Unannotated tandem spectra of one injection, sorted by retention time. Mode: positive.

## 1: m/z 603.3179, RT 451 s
MEDIUM (4-15%): 100.086, 123.937, 133.086, 134.086, 142.939, 151.035, 159.133, 177.108, 195.053, 199.092, 200.947, 233.175, 237.089, 239.080, 243.113, 261.103, 308.278, 346.298, 348.911, 365.138, 371.223, 477.987, 479.382, 480.407, 524.442, 559.373
STRONG (15-50%): 523.422
VERY STRONG (>50%): 603.316

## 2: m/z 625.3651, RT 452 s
WEAK (<4%): 502.373, 548.397, 611.444
MEDIUM (4-15%): 114.935, 162.988, 187.100, 191.892, 206.135, 210.130, 283.024, 283.255, 501.376, 542.445, 547.403, 578.220, 623.422
STRONG (15-50%): 546.406
VERY STRONG (>50%): 545.400

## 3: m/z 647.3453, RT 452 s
WEAK (<4%): 112.039, 142.939, 156.192, 168.953, 195.056, 221.070, 285.277, 310.898, 369.154, 391.274, 435.306, 477.231, 483.369, 523.353, 543.378, 567.387, 567.448, 568.473, 569.484, 640.676
MEDIUM (4-15%): 237.076, 239.087, 243.120, 309.122, 337.103, 528.397
STRONG (15-50%): 527.391
VERY STRONG (>50%): 647.340

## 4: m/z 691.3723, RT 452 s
MEDIUM (4-15%): 105.068, 177.109, 227.196, 239.092, 265.095, 286.281, 288.158, 294.265, 388.787, 412.256, 428.849, 435.309, 457.227, 463.412, 526.211, 527.403, 528.398, 569.471, 572.426, 573.425, 590.421, 609.432, 641.909, 642.464, 649.148, 688.739
STRONG (15-50%): 571.415
VERY STRONG (>50%): 691.363

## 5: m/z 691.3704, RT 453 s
WEAK (<4%): 133.089, 135.114, 142.939, 144.940, 171.146, 175.138, 195.056, 239.087, 265.099, 266.106, 309.132, 310.128, 318.204, 344.867, 354.837, 391.280, 527.392, 587.408, 589.426, 590.430, 611.471, 612.490, 680.973, 687.753, 689.476
MEDIUM (4-15%): 572.424
STRONG (15-50%): 571.413
VERY STRONG (>50%): 691.366

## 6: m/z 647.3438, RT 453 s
WEAK (<4%): 210.165, 222.979, 227.193, 241.252, 265.102, 271.143, 365.136, 391.287, 483.379, 568.450, 569.455, 610.503, 613.326
MEDIUM (4-15%): 142.937, 195.062, 199.116, 239.089, 265.157, 287.143, 309.131, 337.105, 347.240, 371.218, 528.400, 567.371, 567.449
STRONG (15-50%): 527.394
VERY STRONG (>50%): 647.343

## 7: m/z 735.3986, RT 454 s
WEAK (<4%): 126.060, 173.146, 193.042, 215.084, 236.211, 239.089, 258.027, 287.151, 309.194, 391.272, 419.220, 422.254, 530.333, 543.374, 570.881, 576.844, 617.450, 655.923, 656.448, 668.355, 695.931, 714.511, 731.469, 733.535
MEDIUM (4-15%): 616.450, 635.469
STRONG (15-50%): 615.440
VERY STRONG (>50%): 735.393

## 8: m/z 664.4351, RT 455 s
MEDIUM (4-15%): 91.076, 103.014, 143.105, 175.131, 177.109, 221.142, 222.949, 229.142, 246.821, 265.174, 279.091, 317.697, 380.905, 430.242, 560.879, 586.475, 614.934, 637.439, 658.965, 659.973, 661.495, 662.344
STRONG (15-50%): 133.085, 567.443, 568.447, 585.475, 589.425
VERY STRONG (>50%): 584.470

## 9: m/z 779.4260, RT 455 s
WEAK (<4%): 156.951, 270.025, 365.150, 391.278, 522.451, 615.428, 657.523, 692.375, 775.530
MEDIUM (4-15%): 195.064, 265.095, 327.139, 378.298, 456.934, 571.406, 630.851, 656.538, 660.468, 661.457, 677.477, 678.488, 679.484, 680.476, 691.374, 694.930, 699.518
STRONG (15-50%): 659.470
VERY STRONG (>50%): 779.420

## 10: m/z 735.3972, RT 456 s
WEAK (<4%): 124.081, 133.083, 188.107, 195.063, 221.139, 233.171, 237.078, 243.157, 245.140, 309.127, 338.100, 361.055, 385.247, 527.385, 571.420, 636.456, 647.348
MEDIUM (4-15%): 142.941, 239.084, 616.448, 617.445, 633.459, 634.449, 635.458, 655.496, 656.491
STRONG (15-50%): 615.443
VERY STRONG (>50%): 735.394

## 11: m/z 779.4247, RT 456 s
WEAK (<4%): 133.017, 133.084, 207.044, 240.090, 242.124, 243.114, 287.143, 323.185, 327.161, 333.183, 365.141, 455.240, 480.332, 572.412, 661.469, 680.488, 681.895, 740.075, 750.311
MEDIUM (4-15%): 195.059, 283.105, 309.285, 660.479, 677.477, 678.482, 679.483
STRONG (15-50%): 659.469
VERY STRONG (>50%): 779.420

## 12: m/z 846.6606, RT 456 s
WEAK (<4%): 184.894, 233.175, 249.206, 487.382, 685.365, 690.456, 766.530, 767.988, 768.550
MEDIUM (4-15%): 115.111, 116.115, 141.114, 145.165, 156.100, 173.150, 231.195, 289.234, 291.213, 405.325, 691.370, 721.504, 723.499, 745.629, 765.540, 779.425, 829.617, 830.622
VERY STRONG (>50%): 846.648

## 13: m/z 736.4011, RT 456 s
MEDIUM (4-15%): 95.087, 133.085, 145.091, 193.050, 206.941, 236.202, 239.086, 255.158, 271.147, 285.686, 303.227, 309.126, 392.277, 446.972, 479.213, 571.413, 617.446, 631.443, 634.462, 634.732, 635.459, 644.441, 656.499, 661.843
STRONG (15-50%): 616.447, 655.494
VERY STRONG (>50%): 615.442, 736.398

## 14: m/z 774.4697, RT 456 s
WEAK (<4%): 279.147, 385.263, 572.764, 579.316, 650.917, 659.998, 677.367
MEDIUM (4-15%): 125.055, 133.086, 189.044, 239.091, 243.127, 265.163, 265.237, 287.149, 365.241, 368.268, 551.347, 659.467, 673.530, 674.533, 678.141, 679.487, 680.475, 680.528, 699.518
VERY STRONG (>50%): 677.481, 678.481

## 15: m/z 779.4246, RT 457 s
WEAK (<4%): 135.004, 184.903, 195.122, 237.074, 267.122, 287.148, 303.223, 309.277, 353.744, 394.010, 441.234, 501.355, 526.581, 619.482, 656.546, 661.480, 662.477, 677.483, 764.421
MEDIUM (4-15%): 133.083, 239.086, 435.306, 660.469, 678.482, 679.483, 700.521
STRONG (15-50%): 659.469
VERY STRONG (>50%): 779.417

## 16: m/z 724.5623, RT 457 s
MEDIUM (4-15%): 109.098, 133.083, 157.083, 179.094, 233.166, 309.266, 323.843, 330.228, 337.108, 370.458, 375.149, 425.369, 438.238, 452.046, 459.276, 489.759, 557.306, 602.449, 649.462, 662.227, 707.529, 708.603, 722.456, 722.515
STRONG (15-50%): 628.490, 629.506, 708.529
VERY STRONG (>50%): 724.555

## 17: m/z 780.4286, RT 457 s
MEDIUM (4-15%): 142.939, 188.948, 207.046, 214.117, 216.092, 265.101, 285.281, 300.994, 302.033, 309.281, 327.146, 337.097, 433.266, 441.237, 486.241, 517.328, 662.482, 680.504, 681.495, 701.516, 718.726, 777.188
STRONG (15-50%): 659.471, 660.469, 661.468, 679.485, 699.527
VERY STRONG (>50%): 780.417

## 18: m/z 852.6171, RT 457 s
WEAK (<4%): 115.114, 156.072, 173.116, 173.156, 174.074, 174.164, 211.131, 213.108, 215.157, 244.213, 249.125, 294.138, 324.082, 329.192, 331.203, 337.263, 563.376, 620.724, 718.230, 722.884, 813.276, 850.043, 850.664, 850.811
MEDIUM (4-15%): 760.577, 849.650
STRONG (15-50%): 848.656
VERY STRONG (>50%): 852.608

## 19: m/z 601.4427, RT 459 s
MEDIUM (4-15%): 112.084, 117.094, 124.083, 131.071, 146.094, 175.123, 208.876, 243.149, 338.111, 365.124, 377.209, 383.312, 407.286, 444.739, 520.192, 529.295, 562.340, 581.450, 592.926, 593.431, 593.930, 595.404, 595.875, 596.396
STRONG (15-50%): 133.085, 598.489, 599.490
VERY STRONG (>50%): 601.440

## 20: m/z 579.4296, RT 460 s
MEDIUM (4-15%): 117.090, 124.081, 131.067, 142.934, 177.109, 231.157, 239.142, 309.183, 340.719, 351.285, 363.784, 364.274, 385.798, 441.219, 450.257, 455.826, 478.783, 487.326, 537.625, 571.925, 572.922, 573.379, 575.728, 576.110
STRONG (15-50%): 133.085, 570.918, 571.411
VERY STRONG (>50%): 579.423

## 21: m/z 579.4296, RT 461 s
MEDIUM (4-15%): 107.967, 133.086, 146.091, 161.052, 177.105, 222.146, 265.170, 266.174, 289.077, 295.682, 309.242, 311.207, 342.940, 355.070, 385.786, 391.186, 408.302, 441.216, 441.243, 459.343, 564.363, 571.412, 571.918, 573.384, 573.436, 576.314
STRONG (15-50%): 570.923
VERY STRONG (>50%): 579.427

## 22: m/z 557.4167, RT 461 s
MEDIUM (4-15%): 117.091, 124.079, 223.068, 278.222, 299.063, 301.057, 313.309, 320.738, 339.286, 372.101, 373.100, 435.208, 505.370, 533.300, 537.448, 549.468, 551.879, 554.410, 554.460, 555.465
STRONG (15-50%): 133.084, 371.103, 441.231, 549.404, 549.913, 551.374
VERY STRONG (>50%): 548.900, 557.416

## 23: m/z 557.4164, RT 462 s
MEDIUM (4-15%): 124.077, 133.081, 169.188, 177.109, 199.102, 207.026, 221.132, 226.253, 297.736, 333.200, 340.220, 355.060, 371.091, 372.099, 377.216, 432.294, 436.774, 479.239, 527.403, 537.398, 549.402, 550.397, 551.885, 555.357
STRONG (15-50%): 548.901, 549.900, 551.372
VERY STRONG (>50%): 557.413

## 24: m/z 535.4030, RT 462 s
MEDIUM (4-15%): 102.070, 117.089, 133.082, 160.969, 204.995, 219.054, 225.247, 274.177, 289.154, 309.193, 339.725, 341.760, 357.325, 363.788, 406.243, 406.772, 414.763, 415.261, 436.392, 464.911, 470.255, 491.274, 527.892, 529.862
STRONG (15-50%): 526.888, 527.385, 529.358
VERY STRONG (>50%): 535.398

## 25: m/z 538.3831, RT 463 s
MEDIUM (4-15%): 102.065, 117.093, 133.086, 177.112, 180.999, 199.122, 232.138, 254.151, 265.169, 266.161, 311.249, 339.278, 341.777, 343.790, 362.223, 421.246, 432.290, 497.202, 527.885, 528.397, 529.863, 532.855
STRONG (15-50%): 526.887, 527.388, 529.366, 536.399
VERY STRONG (>50%): 535.399, 535.900

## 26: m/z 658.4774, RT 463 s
MEDIUM (4-15%): 102.066, 117.092, 124.077, 131.075, 133.087, 144.072, 177.112, 221.136, 242.855, 249.144, 277.282, 298.736, 321.033, 337.096, 350.819, 393.206, 427.315, 616.437, 638.599, 649.965, 650.422, 650.464, 650.973, 651.958, 656.483
VERY STRONG (>50%): 658.473

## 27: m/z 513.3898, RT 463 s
MEDIUM (4-15%): 122.063, 177.091, 213.121, 221.131, 243.155, 296.191, 309.186, 341.777, 357.333, 392.732, 393.240, 403.207, 426.288, 429.842, 435.060, 440.780, 472.292, 493.374, 496.342, 502.883, 510.423, 511.439
STRONG (15-50%): 505.376, 505.875, 507.350, 507.855
VERY STRONG (>50%): 504.871, 513.383

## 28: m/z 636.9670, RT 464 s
MEDIUM (4-15%): 96.087, 116.080, 117.089, 131.071, 134.093, 142.084, 153.079, 166.093, 175.099, 309.277, 320.186, 354.770, 376.798, 381.110, 382.859, 417.845, 458.316, 472.279, 476.814, 615.199, 627.943, 628.434, 628.924, 629.393, 630.910, 633.406
STRONG (15-50%): 133.085
VERY STRONG (>50%): 636.962

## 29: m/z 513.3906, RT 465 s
WEAK (<4%): 102.063, 117.090, 230.146, 243.155, 364.799
MEDIUM (4-15%): 133.086, 177.107, 210.112, 306.163, 313.303, 341.770, 357.326, 384.232, 392.744, 496.362, 503.370, 503.872, 506.379, 506.864, 508.358, 510.404, 511.264
STRONG (15-50%): 505.373, 505.878, 507.349, 507.853
VERY STRONG (>50%): 504.874, 513.387

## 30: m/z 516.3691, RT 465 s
MEDIUM (4-15%): 128.153, 144.075, 175.127, 177.093, 296.195, 313.268, 313.310, 320.179, 374.214, 494.731, 508.347, 512.864
STRONG (15-50%): 133.085, 177.111, 210.120, 377.216, 392.745, 395.231, 504.873, 505.871, 506.361, 507.354, 507.851, 514.386
VERY STRONG (>50%): 505.377, 513.385, 513.889, 516.363

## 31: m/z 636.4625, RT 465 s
MEDIUM (4-15%): 95.081, 133.083, 135.101, 146.091, 155.103, 177.109, 208.138, 261.129, 273.184, 300.226, 337.102, 339.284, 348.173, 382.933, 393.218, 468.365, 471.325, 515.400, 518.333, 627.948, 627.984, 628.466, 629.434, 634.449
VERY STRONG (>50%): 636.462

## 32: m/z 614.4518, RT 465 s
MEDIUM (4-15%): 102.065, 133.082, 134.088, 177.110, 187.092, 223.148, 243.152, 250.266, 265.163, 303.144, 315.070, 326.230, 376.822, 394.224, 442.239, 446.732, 483.349, 484.298, 496.333, 583.895, 595.317, 605.935, 606.436, 606.946, 611.925, 612.508
STRONG (15-50%): 612.468
VERY STRONG (>50%): 614.445

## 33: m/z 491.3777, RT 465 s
MEDIUM (4-15%): 107.963, 117.095, 161.140, 177.113, 193.117, 221.135, 243.118, 243.154, 267.177, 322.246, 323.271, 362.225, 362.814, 370.734, 373.210, 410.224, 420.227, 457.355, 474.847, 484.382, 486.347
STRONG (15-50%): 133.083, 483.860, 485.338, 485.839
VERY STRONG (>50%): 482.860, 483.362, 491.374

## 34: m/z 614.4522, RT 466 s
MEDIUM (4-15%): 102.069, 111.076, 133.083, 134.097, 177.109, 221.139, 227.197, 302.203, 362.125, 375.203, 435.189, 463.239, 481.292, 486.238, 496.316, 536.584, 540.394, 543.389, 578.871, 587.374, 597.279, 608.423, 612.419, 612.466
STRONG (15-50%): 605.932, 606.437, 606.936
VERY STRONG (>50%): 614.443

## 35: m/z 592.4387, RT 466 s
WEAK (<4%): 340.331
MEDIUM (4-15%): 95.087, 97.104, 102.068, 122.100, 134.086, 144.075, 171.141, 177.110, 221.139, 295.692, 379.281, 386.228, 458.777, 459.292, 461.271, 472.267, 515.386, 573.388, 584.417, 584.913, 586.399, 586.899, 590.377, 590.757
STRONG (15-50%): 133.084, 583.921
VERY STRONG (>50%): 592.432

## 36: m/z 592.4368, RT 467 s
WEAK (<4%): 102.065, 109.098, 111.071, 124.077, 131.080, 177.111, 221.139, 265.160, 275.261, 295.689, 304.700, 337.092, 365.135, 415.249, 437.225, 457.316, 458.779, 510.439, 515.941, 575.393, 576.443, 584.932, 586.904, 589.380
MEDIUM (4-15%): 133.085, 583.920, 584.419
VERY STRONG (>50%): 592.437

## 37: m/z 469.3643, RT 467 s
MEDIUM (4-15%): 178.116, 188.099, 232.132, 267.093, 274.174, 287.180, 311.810, 334.204, 340.706, 353.221, 364.281, 408.334, 415.893, 429.278, 462.860, 466.320
STRONG (15-50%): 133.087, 340.209, 348.724, 351.201, 452.340, 461.351, 461.852, 463.320, 463.826, 464.328
VERY STRONG (>50%): 460.848, 469.358

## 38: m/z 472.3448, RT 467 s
STRONG (15-50%): 129.985, 133.086, 177.112, 199.122, 210.104, 243.146, 254.149, 255.149, 276.151, 287.173, 298.162, 309.725, 340.202, 351.199, 351.700, 352.207, 362.219, 398.248, 453.341, 464.328, 469.356
VERY STRONG (>50%): 460.847, 461.351, 461.856, 463.325, 463.827, 469.857, 470.366

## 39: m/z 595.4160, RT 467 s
MEDIUM (4-15%): 107.101, 124.083, 126.089, 145.122, 163.100, 175.091, 179.131, 210.128, 221.139, 264.872, 286.009, 305.159, 366.150, 383.349, 458.801, 589.153, 589.640, 591.641
STRONG (15-50%): 133.085, 177.111, 583.921, 584.420, 584.914, 586.403
VERY STRONG (>50%): 592.433, 592.937, 593.438, 595.410

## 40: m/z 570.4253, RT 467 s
MEDIUM (4-15%): 102.067, 111.117, 124.079, 133.086, 144.070, 155.096, 159.100, 177.115, 178.122, 313.281, 415.256, 439.746, 445.808, 452.351, 488.898, 509.405, 529.391, 562.909, 564.010, 564.866, 565.238, 565.380, 568.438, 568.472
STRONG (15-50%): 561.908, 562.411, 564.378
VERY STRONG (>50%): 570.421

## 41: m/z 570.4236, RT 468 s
WEAK (<4%): 102.068, 178.124, 221.135, 247.825, 254.153, 277.714, 332.784, 347.172, 361.788, 384.350, 386.227, 387.240, 399.305, 437.266, 561.996, 562.488, 563.413, 563.731, 564.890
MEDIUM (4-15%): 133.084, 137.131, 562.404, 562.912, 564.385, 568.437
STRONG (15-50%): 561.904
VERY STRONG (>50%): 570.420

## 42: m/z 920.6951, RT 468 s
MEDIUM (4-15%): 101.079, 154.999, 227.921, 232.923, 247.933, 249.926, 253.035, 368.976, 431.940, 453.940, 462.163, 529.299, 543.958, 546.312, 808.005
STRONG (15-50%): 319.931, 321.929, 341.937, 433.939, 545.956, 565.960, 584.967, 657.957, 677.974, 789.986, 790.997, 903.657
VERY STRONG (>50%): 920.687

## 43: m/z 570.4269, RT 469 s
MEDIUM (4-15%): 109.094, 117.089, 133.085, 135.098, 140.047, 157.125, 165.158, 166.087, 175.089, 175.136, 177.086, 244.854, 274.951, 285.273, 299.141, 415.263, 474.304, 562.912, 563.420, 564.871, 564.917, 567.206
STRONG (15-50%): 485.255, 561.896, 562.406, 564.383, 568.434
VERY STRONG (>50%): 570.420

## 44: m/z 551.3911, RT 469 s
MEDIUM (4-15%): 109.105, 147.095, 166.084, 177.109, 221.135, 243.149, 288.681, 349.182, 355.793, 375.735, 391.198, 414.763, 415.266, 417.234, 459.300, 471.362, 543.381
STRONG (15-50%): 133.086, 539.895, 540.899, 542.369, 542.876, 549.409
VERY STRONG (>50%): 540.396, 548.410, 548.911, 551.386

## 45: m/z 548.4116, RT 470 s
WEAK (<4%): 177.104, 375.226, 539.780, 545.383
MEDIUM (4-15%): 102.071, 124.081, 133.085, 146.091, 225.157, 245.153, 393.139, 406.251, 417.242, 445.384, 471.365, 517.887, 529.357, 540.343, 540.394, 540.981, 541.404, 542.369, 542.867, 543.350, 545.314
STRONG (15-50%): 539.895, 540.894
VERY STRONG (>50%): 548.405

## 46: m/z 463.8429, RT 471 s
WEAK (<4%): 118.095, 194.140, 269.711, 371.241, 461.868
MEDIUM (4-15%): 115.111, 174.157, 214.154, 231.196, 272.193, 289.237, 298.743, 301.217, 330.238, 385.319, 452.846, 453.350, 454.353, 456.334, 461.368
STRONG (15-50%): 173.152, 243.173, 384.315, 455.325, 455.828, 463.839
VERY STRONG (>50%): 383.312

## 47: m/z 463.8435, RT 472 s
MEDIUM (4-15%): 117.090, 174.154, 185.130, 261.209, 272.700, 273.171, 289.234, 299.245, 301.212, 301.718, 453.353, 453.847, 456.335, 456.832, 461.359
STRONG (15-50%): 115.111, 231.193, 233.172, 243.173, 272.194, 384.314, 452.852, 455.825
VERY STRONG (>50%): 173.153, 214.154, 383.310, 455.327, 463.838

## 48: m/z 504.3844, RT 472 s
MEDIUM (4-15%): 117.082, 133.084, 166.099, 195.123, 265.156, 298.158, 362.220, 370.724, 371.241, 373.213, 379.284, 383.343, 398.411, 422.401, 427.336, 481.271, 482.247, 485.922, 497.379, 501.333, 502.814
STRONG (15-50%): 177.112, 496.370, 496.868, 498.346, 498.846
VERY STRONG (>50%): 495.866, 504.379

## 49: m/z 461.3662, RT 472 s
MEDIUM (4-15%): 151.094, 174.154, 239.145, 269.716, 301.219, 347.280, 379.356, 405.319, 426.306, 453.848, 456.333
STRONG (15-50%): 115.111, 173.152, 214.153, 231.191, 233.175, 243.172, 272.190, 298.733, 361.335, 362.329, 384.313, 455.829, 461.359
VERY STRONG (>50%): 383.309, 452.847, 453.351, 455.324

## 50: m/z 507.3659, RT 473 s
MEDIUM (4-15%): 111.115, 384.736, 443.288, 449.769
STRONG (15-50%): 102.067, 339.326, 362.222, 362.724, 370.737, 371.721, 373.210, 383.316, 393.200, 427.336, 428.334, 463.261, 496.871, 497.369, 498.846, 499.344, 499.856, 504.416
VERY STRONG (>50%): 495.865, 496.368, 498.352, 504.376, 504.882, 507.359

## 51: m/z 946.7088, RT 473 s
WEAK (<4%): 137.133, 145.084, 177.116, 219.115, 225.121, 265.168, 283.191, 339.321, 383.349, 383.380, 397.249, 438.375, 486.241, 515.426, 529.326, 907.913, 923.797, 930.673, 931.679
MEDIUM (4-15%): 133.086, 485.254, 929.668
VERY STRONG (>50%): 946.702

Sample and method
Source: Homo sapiens
MS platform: maXis
Preparation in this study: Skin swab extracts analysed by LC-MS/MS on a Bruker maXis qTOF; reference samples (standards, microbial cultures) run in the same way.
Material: skin swab
Dataset: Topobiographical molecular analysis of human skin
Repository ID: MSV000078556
